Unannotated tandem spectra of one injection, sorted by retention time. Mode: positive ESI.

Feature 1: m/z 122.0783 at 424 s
mz	Abund [%]
105.054	100
79.034	18
106.061	12

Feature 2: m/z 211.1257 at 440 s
mz	Abund [%]
211.125	100
86.083	22
151.036	6
137.055	5
166.143	5
138.114	4
154.051	4
167.138	4
183.131	4

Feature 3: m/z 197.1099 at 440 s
mz	Abund [%]
197.111	100
98.042	11
168.847	10
135.034	10
169.118	9
170.113	9
123.058	8
124.098	7
172.895	5

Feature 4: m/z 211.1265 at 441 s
mz	Abund [%]
211.125	100
86.082	27
165.971	8
156.069	6
114.072	6
139.074	5
170.175	5
185.155	5
138.128	4
142.062	4
138.107	4

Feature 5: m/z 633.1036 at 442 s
mz	Abund [%]
633.103	100
356.047	5
373.071	4
284.987	3
224.047	2
357.044	2
299.052	2
225.039	2
225.018	2
358.041	2
374.067	2
75.033	2
371.074	2
227.027	2
228.987	2
361.000	2
226.027	1
372.070	1

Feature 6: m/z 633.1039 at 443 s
mz	Abund [%]
633.103	100
225.043	4
373.075	3
223.047	3
358.035	3
284.987	2
355.044	2
299.040	2
286.987	2
301.034	2
184.873	2
357.053	2
412.110	2
431.051	2
360.000	2
225.008	1
447.085	1
284.014	1

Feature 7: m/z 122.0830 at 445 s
mz	Abund [%]
105.055	100
122.084	72
109.995	14
79.037	8

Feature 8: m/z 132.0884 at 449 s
mz	Abund [%]
86.084	100
132.091	42
96.997	22
97.994	12
111.005	10
91.086	10
112.007	9
105.999	9
115.938	9
117.945	9
118.009	9
109.876	7
86.064	5
86.934	5

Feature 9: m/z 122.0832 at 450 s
mz	Abund [%]
105.055	100
122.080	36
106.060	14
80.914	10
83.049	10
103.031	9
115.837	4

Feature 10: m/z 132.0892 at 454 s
mz	Abund [%]
86.084	100
96.997	69
132.089	33
120.013	25
87.087	18
85.979	15
106.029	13
88.988	11
112.006	10
115.951	10
122.957	10
82.015	9
117.943	8

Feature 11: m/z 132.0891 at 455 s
mz	Abund [%]
86.084	100
132.089	36
97.997	10
118.953	10
96.996	8
109.004	7
117.949	7

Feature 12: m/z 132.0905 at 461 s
mz	Abund [%]
86.085	100
132.094	11
104.950	8
98.990	8
97.993	7
87.885	4

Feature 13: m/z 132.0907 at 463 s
mz	Abund [%]
86.084	100
132.090	20
96.995	8
88.991	8
107.001	7
99.999	7
84.983	6
87.993	6
110.948	6
111.011	6
114.082	4
96.065	3

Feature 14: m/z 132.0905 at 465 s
mz	Abund [%]
86.086	100
132.092	44
74.924	16
88.994	12
111.010	11
106.003	11
87.992	9
103.042	4

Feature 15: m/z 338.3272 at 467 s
mz	Abund [%]
338.326	100
321.299	19
97.091	18
128.096	17
303.287	11
111.103	11
83.073	10
296.282	9
226.209	9
149.126	8
142.114	8
322.306	8
111.066	7
86.049	6
109.090	6
184.162	6
156.125	6
137.126	6

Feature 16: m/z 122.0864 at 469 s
mz	Abund [%]
105.059	100
80.935	11
122.086	11
110.007	10
80.026	7
75.053	7
105.972	6

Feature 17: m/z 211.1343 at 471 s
mz	Abund [%]
211.135	100
86.080	18
168.131	16
183.130	12
155.137	7
170.117	7
138.113	7
98.051	4
106.951	3

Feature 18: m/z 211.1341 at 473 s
mz	Abund [%]
211.136	100
86.092	14
141.092	11
90.890	10
167.131	8
125.082	8
155.142	5

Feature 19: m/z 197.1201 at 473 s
mz	Abund [%]
197.119	100
169.121	23
100.064	18
86.050	14
141.125	12
98.049	9
111.972	9
149.067	7
155.928	7
120.062	7
153.057	6

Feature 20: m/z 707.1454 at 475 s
mz	Abund [%]
707.145	100
355.064	5
225.039	5
299.050	4
357.058	3
223.050	3
91.048	3
374.089	3
301.045	3
373.079	2
356.053	2
285.003	2
226.046	2
300.045	2
285.994	2
227.060	2
445.108	2
446.105	2

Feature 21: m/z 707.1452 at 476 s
mz	Abund [%]
707.146	100
225.033	5
357.054	3
301.052	3
372.076	3
355.060	3
356.058	3
299.052	2
373.091	2
431.067	2
224.053	2
374.095	2
447.103	2
228.023	2
446.106	2
300.054	2
371.089	2
266.987	2

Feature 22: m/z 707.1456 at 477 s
mz	Abund [%]
707.149	100
371.073	5
224.058	5
431.066	4
372.088	4
356.062	4
343.847	4
167.042	3
226.036	3
440.286	3
297.010	3
300.054	3
210.978	3
373.095	2
498.662	2
265.979	2
303.016	2
432.042	2

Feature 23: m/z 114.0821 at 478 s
mz	Abund [%]
114.084	100
99.000	13
89.990	10

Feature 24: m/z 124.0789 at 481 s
mz	Abund [%]
124.080	100
106.066	19
94.020	12
105.024	10

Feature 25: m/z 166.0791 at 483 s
mz	Abund [%]
120.072	100
166.078	47
124.080	12
108.059	11
103.040	8
93.064	7
121.081	6
149.052	6
150.054	6
148.071	5
109.065	5
131.029	4
90.960	4
142.962	4

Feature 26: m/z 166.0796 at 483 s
mz	Abund [%]
120.072	100
121.073	13
150.113	6
110.061	6
125.071	6
124.080	5
139.134	5
118.935	5
102.037	4
103.029	4

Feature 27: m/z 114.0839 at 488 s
mz	Abund [%]
114.083	100
101.501	22
97.053	8
108.008	7

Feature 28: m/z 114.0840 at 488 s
mz	Abund [%]
114.084	100
108.005	14
92.940	11
109.004	11
90.992	6

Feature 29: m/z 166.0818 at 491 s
mz	Abund [%]
120.073	100
121.080	22
149.043	11
103.043	11
82.936	8
131.034	7
83.051	7
134.964	5
108.049	5
142.962	5
107.051	4

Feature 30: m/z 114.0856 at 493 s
mz	Abund [%]
114.085	100
98.997	16
109.007	10
91.956	7
95.012	6

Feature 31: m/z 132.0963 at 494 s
mz	Abund [%]
86.089	100
132.096	42
100.006	21
97.999	9
90.044	8
120.017	8
111.014	7
97.003	6
115.959	4
86.019	4

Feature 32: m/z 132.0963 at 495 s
mz	Abund [%]
86.088	100
132.098	41
87.998	16
106.008	10
126.964	7
85.039	6
115.958	4

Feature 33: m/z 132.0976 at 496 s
mz	Abund [%]
86.089	100
132.097	79
97.004	34
120.016	11
107.000	11
112.012	11
88.995	10
100.006	10
97.994	9
106.008	9
114.950	9
115.955	9

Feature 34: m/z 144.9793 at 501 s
mz	Abund [%]
121.961	100
131.955	21
123.962	13
85.033	9
98.000	4

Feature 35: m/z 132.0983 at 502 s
mz	Abund [%]
86.090	100
97.003	20
132.100	18
111.022	8
121.963	7
115.956	7

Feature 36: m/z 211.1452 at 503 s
mz	Abund [%]
211.146	100
86.089	21
114.085	11
159.091	7
169.166	6
185.164	5
119.062	5
170.185	5
165.060	4
183.144	4
166.117	4
98.056	4
156.076	4
154.072	4

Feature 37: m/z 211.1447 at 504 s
mz	Abund [%]
211.148	100
154.069	12
86.090	11
138.125	10
168.133	8
151.125	8
193.082	7
147.095	7
98.054	6
114.079	5
153.120	5
140.127	5
166.103	5

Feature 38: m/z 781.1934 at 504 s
mz	Abund [%]
781.201	100
299.064	12
355.068	10
223.063	10
371.103	9
356.077	8
373.092	8
372.111	8
225.046	7
300.068	7
301.067	7
224.067	7
373.114	6
267.005	6
285.010	5
431.088	5
167.051	5
357.063	5

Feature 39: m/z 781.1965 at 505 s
mz	Abund [%]
781.198	100
372.109	8
373.099	7
371.102	7
225.044	7
223.066	6
299.065	6
300.067	5
357.074	5
355.071	5
447.121	4
226.046	4
356.073	4
297.088	3
301.062	3
505.113	3
431.099	3
374.106	3

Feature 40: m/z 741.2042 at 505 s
mz	Abund [%]
299.065	100
239.098	41
167.055	31
225.045	28
503.113	27
91.053	25
300.068	23
355.071	22
149.043	22
415.045	21
281.053	20
504.114	16
283.034	15
301.064	14
359.028	14
360.034	14
429.097	12
343.003	9

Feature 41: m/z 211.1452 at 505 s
mz	Abund [%]
211.147	100
183.148	15
114.086	9
86.092	8
123.075	7
138.123	7
195.135	7
98.053	6
182.139	5
83.042	4

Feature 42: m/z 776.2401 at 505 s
mz	Abund [%]
371.106	100
355.076	82
299.065	69
285.012	58
223.066	50
225.044	49
359.033	46
167.053	39
372.107	36
429.094	30
445.129	29
356.076	23
300.064	22
281.049	21
283.031	20
227.040	20
149.044	19
286.014	19

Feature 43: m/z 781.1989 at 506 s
mz	Abund [%]
781.198	100
371.110	14
372.110	10
448.126	9
299.070	9
225.043	8
300.067	8
301.063	7
223.067	6
373.100	6
356.077	5
224.067	5
226.045	4
283.041	4
359.033	4
374.108	4
285.018	4
296.121	3

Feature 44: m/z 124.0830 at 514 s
mz	Abund [%]
124.084	100
84.041	4
106.072	3

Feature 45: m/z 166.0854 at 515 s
mz	Abund [%]
120.079	100
121.082	17
103.050	13
149.056	13
123.076	11
94.058	9
125.086	9
124.083	8
120.036	6
108.036	6
149.105	4

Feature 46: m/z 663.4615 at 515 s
mz	Abund [%]
663.461	100
439.210	96
607.403	81
495.270	58
327.080	57
383.149	41
608.402	37
251.048	30
496.279	23
551.331	23
440.216	22
552.343	15
497.273	11
384.150	11
328.085	8
609.403	7
302.826	5
153.076	5

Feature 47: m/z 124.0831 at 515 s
mz	Abund [%]
124.084	100
104.055	4
84.042	4
106.068	4
107.053	3
95.039	3
100.935	3
81.060	2

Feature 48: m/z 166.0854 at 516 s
mz	Abund [%]
120.076	100
166.089	19
124.086	18
121.080	13
150.046	9
103.051	9
109.097	6
124.066	6
131.046	6
139.119	5
91.053	5
149.058	5
109.066	5
84.036	4
140.124	4

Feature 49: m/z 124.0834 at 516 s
mz	Abund [%]
124.084	100
123.087	11
124.021	3

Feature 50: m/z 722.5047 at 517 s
mz	Abund [%]
685.444	100
663.463	29
686.445	25
495.275	22
439.212	13
607.398	10
496.275	8
664.465	8
383.145	7
551.339	7
327.083	6
608.396	4
440.213	3
497.279	2
252.057	2
665.461	2
687.465	2
703.451	2

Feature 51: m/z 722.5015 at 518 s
mz	Abund [%]
685.445	100
663.464	32
686.450	20
495.273	18
439.210	14
664.463	14
607.408	9
496.276	7
551.338	5
327.083	5
383.145	5
251.048	5
608.414	4
440.210	3
384.143	2
552.341	2
703.454	2
665.475	2

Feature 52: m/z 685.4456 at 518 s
mz	Abund [%]
685.445	100
356.089	1
609.419	1
496.272	1

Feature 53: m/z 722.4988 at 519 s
mz	Abund [%]
685.447	100
663.463	46
686.450	31
495.271	21
664.466	19
607.397	11
439.210	10
327.085	9
496.279	7
551.334	6
665.468	4
687.451	4
383.149	4
608.397	4
251.051	3
440.211	2
552.349	2
685.878	2

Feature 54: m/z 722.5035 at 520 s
mz	Abund [%]
685.445	100
663.465	35
686.448	22
664.469	15
495.273	14
607.405	11
439.210	10
327.080	8
608.403	5
496.275	5
551.341	4
665.473	3
328.086	3
383.149	3
251.054	3
440.213	2
497.274	2
384.160	1

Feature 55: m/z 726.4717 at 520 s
mz	Abund [%]
685.446	100
686.450	43
687.451	11
664.464	10
495.274	9
663.459	7
327.084	5
439.209	5
496.273	4
251.048	3
607.407	3
383.147	3
608.401	2
440.210	2
665.475	2
688.460	2
726.471	2
384.147	1

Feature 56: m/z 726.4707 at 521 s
mz	Abund [%]
685.445	100
686.448	44
687.451	11
664.465	9
495.270	8
439.214	6
327.087	4
663.473	4
496.281	3
383.144	3
440.216	3
726.473	3
665.478	3
608.397	3
384.140	2
609.413	2
190.898	2
328.081	1

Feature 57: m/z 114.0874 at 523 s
mz	Abund [%]
114.087	100
110.509	8

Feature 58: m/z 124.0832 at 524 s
mz	Abund [%]
124.084	100
83.053	10
80.041	7

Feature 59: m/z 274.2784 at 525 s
mz	Abund [%]
274.278	100
86.087	13
131.069	11
106.082	10
231.125	10
136.066	9
107.963	8

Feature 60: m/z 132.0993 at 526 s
mz	Abund [%]
86.091	100
97.004	50
132.100	48
87.096	20
87.997	18
123.958	14
107.008	13
103.049	9
121.961	9
109.015	9
106.011	7
115.961	7
110.856	4

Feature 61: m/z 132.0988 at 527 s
mz	Abund [%]
86.090	100
132.101	26
87.092	14
98.000	11
106.016	7
83.990	6
87.999	6
111.017	6
116.961	5

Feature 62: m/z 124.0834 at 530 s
mz	Abund [%]
124.083	100
106.066	10
83.054	7

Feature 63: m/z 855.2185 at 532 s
mz	Abund [%]
855.220	100
371.104	25
355.074	16
372.107	16
373.106	15
299.065	13
446.127	10
357.071	9
447.129	9
356.072	8
285.017	7
429.098	7
300.062	6
301.064	6
149.043	6
359.036	6
430.099	6
445.117	6

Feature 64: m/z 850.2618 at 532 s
mz	Abund [%]
371.106	100
355.075	69
285.013	65
299.065	60
225.044	52
445.123	50
372.110	32
359.035	30
167.054	26
223.067	23
297.088	23
373.096	20
283.036	19
356.071	19
429.095	19
149.043	19
300.067	18
281.052	15

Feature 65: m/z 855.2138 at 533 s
mz	Abund [%]
855.223	100
371.104	33
225.049	29
356.076	25
373.097	19
355.075	19
372.116	19
430.089	17
299.067	17
342.019	13
297.090	13
447.118	13
226.059	12
267.001	11
284.028	11
360.033	10
283.039	10
445.122	9

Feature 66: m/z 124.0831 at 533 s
mz	Abund [%]
124.083	100
106.068	13
75.937	4

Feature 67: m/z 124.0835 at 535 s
mz	Abund [%]
124.083	100
106.068	2

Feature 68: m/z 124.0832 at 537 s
mz	Abund [%]
124.083	100
83.052	11
97.066	7
84.034	4

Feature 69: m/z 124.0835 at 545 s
mz	Abund [%]
124.083	100
106.071	5

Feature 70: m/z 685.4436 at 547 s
mz	Abund [%]
685.441	100
133.113	7
190.894	6
347.118	6
229.044	5
664.474	5
188.905	5
233.195	5
251.130	5
350.143	5
682.493	5
355.952	4
599.930	4
665.467	4
683.469	4
91.050	4
352.807	4
613.786	4

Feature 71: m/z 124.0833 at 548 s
mz	Abund [%]
124.084	100
106.069	6
82.933	3

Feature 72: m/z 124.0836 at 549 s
mz	Abund [%]
124.083	100
83.055	4
106.069	3

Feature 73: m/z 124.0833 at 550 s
mz	Abund [%]
124.084	100
106.069	8

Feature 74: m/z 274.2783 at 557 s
mz	Abund [%]
274.279	100
256.266	12
239.123	10
101.068	9
190.905	8
272.262	8
199.186	7
232.180	5

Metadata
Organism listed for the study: Homo sapiens
MS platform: maXis
Study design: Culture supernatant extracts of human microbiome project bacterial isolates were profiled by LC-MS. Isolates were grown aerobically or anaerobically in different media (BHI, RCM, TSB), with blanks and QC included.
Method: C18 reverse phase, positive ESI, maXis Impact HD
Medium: tryptic soy broth
Material: culture supernatant
Strain: Rothia aeria F0474
Setting: aerobic
Extract: SPE, 100% methanol elution
Dataset: HMP cultures full set
